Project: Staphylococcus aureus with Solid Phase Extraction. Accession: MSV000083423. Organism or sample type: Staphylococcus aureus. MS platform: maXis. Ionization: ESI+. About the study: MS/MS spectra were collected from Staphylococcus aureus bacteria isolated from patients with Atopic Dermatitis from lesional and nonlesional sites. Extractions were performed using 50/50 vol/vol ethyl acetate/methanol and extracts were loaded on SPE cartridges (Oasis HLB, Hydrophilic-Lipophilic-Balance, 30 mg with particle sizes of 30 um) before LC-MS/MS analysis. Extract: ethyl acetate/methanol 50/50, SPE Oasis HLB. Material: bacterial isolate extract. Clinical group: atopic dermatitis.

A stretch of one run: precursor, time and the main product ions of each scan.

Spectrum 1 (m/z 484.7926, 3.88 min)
132.1006 100
280.1691 43
473.2713 38
397.2403 36
120.0785 33
199.1021 32
342.1780 28
298.1739 27
345.7216 24
197.1284 23
407.2247 21
200.1130 21
398.2447 20
474.2768 19
185.1205 19
279.1646 18
183.0985 18
253.1534 18
86.0954 17
395.2586 16
200.1555 15
373.0407 15
376.2300 15
343.1810 15
409.2684 15
125.9879 15
405.8719 15
268.1988 14
273.0095 14
199.1522 13
369.2386 12
169.1328 12
367.2667 12
230.8761 11
314.2118 11
271.1139 10

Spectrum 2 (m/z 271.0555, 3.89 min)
271.0580 100
95.0868 14
170.9399 11
254.2453 11
108.8963 11
243.0511 11
177.9801 10
265.0189 10
230.9968 9
243.0741 8
235.2039 7

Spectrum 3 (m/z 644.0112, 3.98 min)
644.0171 100
248.8714 28
157.0854 24
435.2456 21
498.1194 21
99.0444 20
589.3576 19
504.7140 19
419.9079 18
372.7914 17
431.1411 16
455.2712 15
552.7879 15
581.2492 14
499.9018 11
264.9856 10
230.2827 8
394.1666 5

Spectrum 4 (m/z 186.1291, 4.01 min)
163.1065 100
186.1320 44
181.1189 25
127.0360 20
169.0078 5

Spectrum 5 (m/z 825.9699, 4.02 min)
825.9638 100
449.9003 23
337.8979 22
217.1344 18
267.0844 17
823.0312 16
465.8954 15
262.0867 15
246.1128 14
299.9059 14
611.7931 13
197.1269 12
695.9436 12
417.9842 11
228.8794 11
693.9730 11
451.9133 10
275.9070 10
680.9867 10
412.9329 10
419.9250 10
515.9567 10
583.9219 10
711.9529 10
766.9695 10
258.1011 9
331.1562 9
348.9499 9
357.9042 9
621.9417 9
542.9217 8
600.2505 8
382.1804 8
711.4697 8
577.9977 7
650.6732 7

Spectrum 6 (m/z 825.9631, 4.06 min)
825.9611 100
248.9203 24
455.0199 24
318.1777 21
788.8597 18
823.4948 18
337.8950 18
318.0026 17
171.9543 17
574.0216 17
202.2080 16
388.1831 16
292.9209 15
559.9120 15
262.0435 14
636.3229 14
266.8632 14
490.9091 14
410.2717 14
355.9124 13
552.9567 13
593.1592 13
263.1399 12
759.4117 12
322.8385 12
360.1872 11
579.9315 11
697.8893 11
790.9918 11
498.1819 10
822.0401 9
387.7232 9
471.9165 8
583.3313 8
739.2256 8
747.2931 8

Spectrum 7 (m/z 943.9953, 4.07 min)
943.9952 100
228.9943 17
223.0954 14
281.9224 13
819.6525 12
683.4158 10
476.9729 10
261.0882 10
790.0037 9
318.1252 9
562.3277 9
889.5562 8
345.1913 8
597.2756 8
342.1734 8
360.1689 8
421.2107 8
340.1669 7
781.4587 7
770.9968 7
230.0799 6
851.2467 6
447.2220 6
689.7502 6
338.1310 5
437.1904 5
230.9916 4
428.2637 3

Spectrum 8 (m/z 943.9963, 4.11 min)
943.9902 100
893.0853 20
278.1966 17
451.5038 13
534.2586 12
245.1125 12
458.2508 12
159.0668 11
425.2588 11
456.2621 11
909.0367 10
623.3230 9
843.4304 9
578.1934 9
292.1133 8
896.9884 7
281.2057 7
926.5001 7
927.5005 7
873.8260 7
564.2336 6
618.2852 6
639.2758 6
473.2554 5
928.4622 4
279.1964 4
435.8741 4
551.2361 3
330.2120 3

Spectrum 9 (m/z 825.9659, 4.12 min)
825.9639 100
181.1157 16
126.0617 16
306.9007 16
694.7498 15
151.9476 14
242.1565 14
332.1252 13
263.8939 13
581.9073 13
173.0837 12
563.9081 12
607.3650 12
190.9603 11
478.2994 11
449.9130 11
453.1811 11
313.1307 10
565.6969 10
476.9070 10
199.1115 9
338.8909 9
376.2160 9
378.8924 9
823.3705 9
201.0551 9
250.9075 9
317.9044 8
111.0344 8
287.1346 8
316.7806 8
579.9556 8
767.0457 7
535.0558 7
808.4174 7
459.9684 6

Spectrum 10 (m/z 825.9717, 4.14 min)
825.9670 100
581.9550 18
693.9355 17
184.9807 16
243.0743 16
214.8618 14
497.2755 14
649.9644 14
436.1806 13
259.9293 12
300.0978 12
360.1890 12
457.9684 12
713.9518 12
808.3684 12
336.8834 12
543.9739 12
408.4999 12
376.7737 11
431.9529 11
321.9393 11
473.7428 11
822.0140 11
581.8982 10
428.1223 10
777.4819 9
695.9350 9
437.1684 8
711.9641 8
365.9365 8
678.3198 8
742.3410 8
281.0902 8
265.9007 8
500.7399 8
591.2843 7

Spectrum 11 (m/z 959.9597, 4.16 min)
959.9699 100
301.0377 30
957.9934 27
344.1875 27
535.2632 25
276.0209 24
746.2696 24
343.9353 23
245.1264 22
408.2701 19
958.0425 19
827.9249 18
631.3618 18
375.9282 17
345.1844 17
337.8543 17
230.1091 16
405.1286 16
437.3400 16
375.2074 15
874.8969 15
660.3787 14
460.6957 14
583.0286 14
455.3297 12
564.6359 12
806.3603 12
897.4230 12
852.3590 11
644.9631 11
894.3841 10
792.9606 9
336.1790 9
529.1230 8
534.2769 8
547.2358 8

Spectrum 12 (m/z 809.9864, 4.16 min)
473.2709 100
474.2747 40
279.1675 17
360.1935 12
342.1756 12
376.2153 9
639.3608 7
409.2602 7
294.1564 6
572.3477 6
211.1416 6
217.1318 6
229.9132 6
233.1663 6
493.2722 5
167.1180 5
197.1164 5
752.4332 5
155.0695 5
422.2426 5
473.1932 5
484.2353 4
605.3867 4
744.9274 4
734.4324 4
98.0604 4
315.1992 4
574.3189 4
181.0800 4
336.2043 4
391.2240 4
218.1380 4
697.9806 4
365.2162 4
377.2513 4
250.1529 4

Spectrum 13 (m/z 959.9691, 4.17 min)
959.9571 100
246.1156 26
957.9852 24
880.4650 22
496.2208 19
851.1921 18
957.9352 17
373.0935 16
460.1924 16
416.1634 16
949.5158 16
347.1940 15
792.4001 15
817.3452 15
462.1860 15
540.2877 14
823.2241 14
658.9745 14
663.2287 14
792.9609 14
360.1984 13
895.3275 13
520.7966 13
337.9004 12
790.0020 12
780.3085 11
404.1187 11
613.1962 11
825.9529 11
866.7822 11
562.2289 11
583.3382 9
896.4750 9
329.2000 8
743.3957 8
957.2311 8

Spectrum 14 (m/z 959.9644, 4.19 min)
959.9534 100
320.9924 35
337.2745 25
833.4371 25
608.2839 22
529.2701 21
397.3106 21
416.2462 19
775.4422 19
956.0175 19
314.1739 18
220.0706 16
738.7560 16
316.1908 15
474.2805 15
297.8335 13
867.5261 12
864.3692 11
921.8109 9
958.0242 7
958.3727 6

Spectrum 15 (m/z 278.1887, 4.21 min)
278.1853 100
233.1336 24
206.1113 14
91.0510 12
117.0661 11
179.0803 11
155.0826 10
191.0809 10
81.0713 9
105.0672 7
234.1253 6
178.0730 6

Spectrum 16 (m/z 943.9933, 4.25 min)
943.9858 100
334.9901 20
642.3960 17
425.1526 16
428.1697 15
443.1842 13
773.0806 13
794.8795 13
568.9664 12
853.8660 12
272.1648 12
455.2530 12
290.1830 11
767.9448 11
209.1660 10
607.0850 10
495.6863 9
462.2549 6
506.3106 6
901.8736 6
454.2277 4
200.0336 4

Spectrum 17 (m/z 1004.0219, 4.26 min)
944.0004 100
944.9947 21
425.2002 15
127.0785 14
389.1160 13
413.1381 12
215.1357 12
818.3892 11
943.8728 10
440.1613 10
737.7432 10
780.7543 10
945.9581 9
955.9495 8
436.8063 8
345.1552 8
900.1630 8
376.2166 7
737.3413 6
535.2734 6
452.2671 6
804.0417 5
394.1615 5
718.8535 5
949.7664 5
970.2336 5

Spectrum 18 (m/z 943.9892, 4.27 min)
943.9937 100
201.0837 11
404.1756 9
213.0600 8
249.1341 8
282.0429 8
377.8792 7
790.0124 7
344.1732 7
664.8646 7
721.3498 7
155.0629 6
556.1678 6
550.9006 5
761.3876 5
941.4387 5
796.3824 4
426.0973 4
797.3441 4
331.1687 4
188.1467 3
456.2759 3

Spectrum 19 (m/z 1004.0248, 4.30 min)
943.9930 100
944.9913 17
205.1065 15
514.0950 14
733.7684 13
355.1837 13
165.0376 10
550.2675 9
501.2869 9
900.4108 9
684.7538 9
941.8265 8
899.2001 8
907.9589 7
723.2234 7
966.0120 6
345.1628 6
925.9588 6
785.9261 5
945.0869 4

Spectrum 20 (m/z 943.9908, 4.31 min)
943.9882 100
604.6176 13
263.1198 12
790.8856 12
246.9939 11
465.8530 11
883.0101 11
471.3575 10
746.2922 7
410.2319 6
552.8732 6
640.7849 5
273.2283 4

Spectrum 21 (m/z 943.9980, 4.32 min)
285.1063 100
143.0708 89
481.1275 68
882.0020 68
425.1891 67
855.1550 64
526.7903 61
566.9417 61
679.1224 60
375.6884 57
532.6564 56
338.1134 54
814.7975 54
262.9157 51
750.0116 51
684.8159 46
590.2233 44
551.4840 43
400.2201 37
217.0505 36
238.9423 36
843.9125 36
826.8904 33
312.9322 32
902.9893 31
678.2081 29
246.1197 28

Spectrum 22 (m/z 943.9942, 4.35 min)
943.9953 100
407.0336 13
659.0719 10
141.0514 9
657.8979 8
825.1306 7
448.7989 7
849.2435 7
349.9073 7
748.3309 6
482.0973 6
695.9543 6
641.3553 5
329.2407 5
901.9823 5
797.0094 4
883.3361 4
611.8035 3
674.9965 3

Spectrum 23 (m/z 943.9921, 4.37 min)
943.9905 100
155.0680 11
377.0017 10
305.1516 8
315.0720 7
185.9255 7
708.9429 6
751.8135 6
141.0534 6
807.4996 5
710.9445 5
489.2072 5
544.0045 4
890.0023 3
771.0025 2
437.2664 2

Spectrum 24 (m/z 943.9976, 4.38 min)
943.9861 100
766.5343 17
173.0670 16
216.1255 15
910.9847 14
268.1971 13
677.9609 11
816.8381 10
903.1121 9
884.0215 6
623.1507 6
623.0569 6
925.0797 6
321.9146 5
234.0402 5
788.9547 5

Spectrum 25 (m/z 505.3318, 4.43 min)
505.3350 100
503.2941 8
482.1458 8
448.0876 7
153.9370 7
461.9820 7
197.0807 6
459.0747 6
385.0526 4
150.8415 4

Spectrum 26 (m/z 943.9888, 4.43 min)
943.9838 100
156.0735 9
756.2984 9
421.0402 8
443.1854 8
637.7663 7
565.1392 7
623.3224 6
599.0791 5
901.9754 5
644.0253 4
531.3358 4
804.8942 4
806.8203 4
564.2759 3
461.8997 2

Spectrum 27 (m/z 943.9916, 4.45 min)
943.9971 100
344.1833 12
875.3716 10
257.1493 10
268.1178 10
469.1410 9
865.9030 8
235.1124 7
448.9708 7
521.0495 7
906.1962 7
307.9746 6
431.0094 6
886.9016 6
746.3494 6
840.6969 6
577.1259 5
920.9924 5
332.8918 5
868.0415 4
426.2542 3

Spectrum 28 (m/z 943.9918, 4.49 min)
943.9821 100
881.7431 8
235.1134 7
365.1243 7
588.7877 6
196.1027 6
927.2531 6
367.0800 5
229.0524 5
157.0812 5
318.2489 5
354.8344 4
451.8086 4
809.0413 4
311.1638 4
765.6934 3
850.9404 3
896.7503 3
696.9005 2
905.0004 2
940.7255 2

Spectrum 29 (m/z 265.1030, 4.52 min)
265.1018 100
93.0658 16
247.2378 14
229.9596 13
225.0529 13
249.2023 10
95.0837 9
223.0372 3

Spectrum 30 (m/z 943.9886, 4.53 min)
943.9953 100
925.0094 11
738.8359 10
510.9863 9
657.9600 6
666.9489 5
603.9240 5
562.0514 4
853.2057 3

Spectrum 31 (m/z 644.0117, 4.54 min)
644.0022 100
527.0931 29
244.9442 25
642.1904 19
579.8491 19
448.8971 17
580.0190 17
604.1796 15
519.7924 11
573.9103 11

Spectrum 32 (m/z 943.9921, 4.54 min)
943.9932 100
574.1553 20
626.9852 13
689.2808 13
316.1258 12
601.1577 11
605.0798 11
120.9663 10
249.1326 10
535.9200 10
125.0564 9
650.6777 9
405.1382 7
862.9673 6
677.9977 6
926.9872 6
881.9077 6
900.5189 5
213.1019 4
884.4566 4
897.0583 3
578.8861 3

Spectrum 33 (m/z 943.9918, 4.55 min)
943.9927 100
480.4663 11
125.0607 8
149.1084 7
472.7808 7
781.9783 7
395.7630 6
218.8777 6
794.8495 5
549.0393 4
536.2842 4
849.9153 4
754.7072 4
541.1539 3

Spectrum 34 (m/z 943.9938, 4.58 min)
943.9871 100
616.2293 12
328.8170 7
467.7794 7
511.0312 7
558.2079 4
562.1543 4
443.9001 4
523.1066 4
937.1140 3
942.4213 3
820.9036 3
821.0941 2

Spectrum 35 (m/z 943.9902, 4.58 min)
943.9879 100
498.7656 5
309.0725 5
800.0338 4
597.3763 3
544.7917 3
392.2034 3
425.1983 3
383.1269 2
929.1027 2
866.4028 2
644.2635 2
858.0278 2
439.3347 2
601.8911 2
886.3045 2
844.6124 2
402.1208 2
816.8995 2
278.0418 1
757.3378 1
658.0676 1
899.2847 1

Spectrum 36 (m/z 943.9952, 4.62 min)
943.9925 100
386.7661 12
155.0719 10
825.8108 10
239.1081 8
565.9780 6
676.7405 5
769.9604 5
849.4134 5
793.8863 5
940.7117 5
535.1680 4
940.5032 4
893.2900 3

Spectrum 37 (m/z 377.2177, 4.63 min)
377.2188 100
272.8856 17
339.2268 14
208.8212 12
336.0410 11
337.2047 10
259.1252 10
334.9288 10
322.1153 8

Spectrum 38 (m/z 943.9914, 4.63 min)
943.9908 100
462.0304 13
345.0647 11
847.9272 10
245.0379 8
469.1042 8
593.2646 8
611.0031 7
879.0248 6
921.9448 5
250.8454 5
844.0987 2

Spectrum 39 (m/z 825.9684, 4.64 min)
825.9651 100
694.9413 22
243.8941 18
325.0854 17
336.8874 17
246.9772 15
246.8858 14
245.8969 13
338.8973 13
264.0331 13
798.4573 13
246.1191 12
270.9340 12
425.1034 11
511.1339 11
427.9200 11
579.9279 10
688.0400 10
252.9297 10
562.1217 10
338.9292 9
358.7622 9
323.9623 9
391.8087 9
693.9352 8
523.9440 7
571.2156 7
199.1137 7
582.6459 4
747.7798 4

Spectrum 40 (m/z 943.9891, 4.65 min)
943.9944 100
435.1016 12
498.1082 10
622.0327 10
505.2682 10
765.9835 8
941.4590 8
323.1633 6
443.0883 6
819.0034 6
394.2817 5
940.9932 5
300.9420 5
678.0191 5
843.2759 5
883.0092 4
